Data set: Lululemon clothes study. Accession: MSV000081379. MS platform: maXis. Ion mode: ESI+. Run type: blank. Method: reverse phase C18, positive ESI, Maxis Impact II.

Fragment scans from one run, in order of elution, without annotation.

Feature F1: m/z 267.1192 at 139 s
strong (>30%): 267.121
medium (5-30%): 123.040 188.905 191.087 200.034 201.038 209.100 230.941 245.028 250.936 263.057

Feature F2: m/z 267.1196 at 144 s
strong (>30%): 267.122
medium (5-30%): 113.059 149.100 151.079 193.083 195.111 203.097 213.050 219.210 225.116 226.082 236.228 237.067 250.075 251.196 265.133
weak (<5%): 97.031 245.962

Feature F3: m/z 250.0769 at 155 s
strong (>30%): 250.078
medium (5-30%): 86.028 87.043 107.051 158.995 161.013 167.040 167.073 170.923 170.998 178.019 191.096 193.060 201.010 211.926 217.056 219.018 237.024

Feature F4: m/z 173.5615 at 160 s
strong (>30%): 81.070 95.086 99.086 111.083 144.044 157.087 163.059
medium (5-30%): 97.067 111.065 126.002 129.092 139.076 153.051 156.971 157.110 157.128 158.948 164.050

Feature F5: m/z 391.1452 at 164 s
strong (>30%): 219.099 249.114 253.058 320.102
medium (5-30%): 158.998 160.069 169.087 173.062 182.837 187.075 191.115 209.017 214.022 227.042 228.060 251.136 279.120 309.015

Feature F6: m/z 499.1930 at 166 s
strong (>30%): 499.198
medium (5-30%): 127.042 145.050 153.014 171.121 215.116 235.097 247.093 265.144 269.133 290.883 308.088 313.090 339.143 343.142 414.976 434.773 461.117

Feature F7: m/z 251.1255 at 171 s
strong (>30%): 78.055 251.125
medium (5-30%): 95.049 122.063 183.141 183.894 184.016 192.991 201.027 209.951 211.958 216.940 233.119 234.913 234.951 235.130 241.921 249.104

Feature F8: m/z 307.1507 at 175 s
strong (>30%): 196.089 237.052 249.089 300.091 305.120 307.149
medium (5-30%): 85.026 161.102 181.046 195.097 215.060 225.089 226.967 251.063 257.088 275.049 279.010 305.166

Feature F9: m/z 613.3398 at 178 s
strong (>30%): 613.342
medium (5-30%): 206.977 224.101 263.992 308.158 321.129 346.825 354.091 360.018 366.200 384.959 385.178 488.993 499.516 516.999 581.908 582.912 611.433

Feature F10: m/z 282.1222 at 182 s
strong (>30%): 97.100 114.055 115.068 121.099 161.096 166.047 184.104 187.089 206.073 219.014 235.166 245.069 245.135 246.133 253.083 263.080 265.142 266.148

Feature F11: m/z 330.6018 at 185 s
strong (>30%): 275.066 310.087 319.093
medium (5-30%): 137.058 159.083 165.091 183.092 187.019 215.022 216.051 220.060 237.094 241.092 250.023 253.115 277.187 315.162 322.798

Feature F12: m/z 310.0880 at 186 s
strong (>30%): 203.091 209.054 211.089 227.066 229.075 245.064 250.064 263.080 264.089 269.031 277.074 281.193 293.125 296.239
medium (5-30%): 97.029 174.964 218.011 293.057
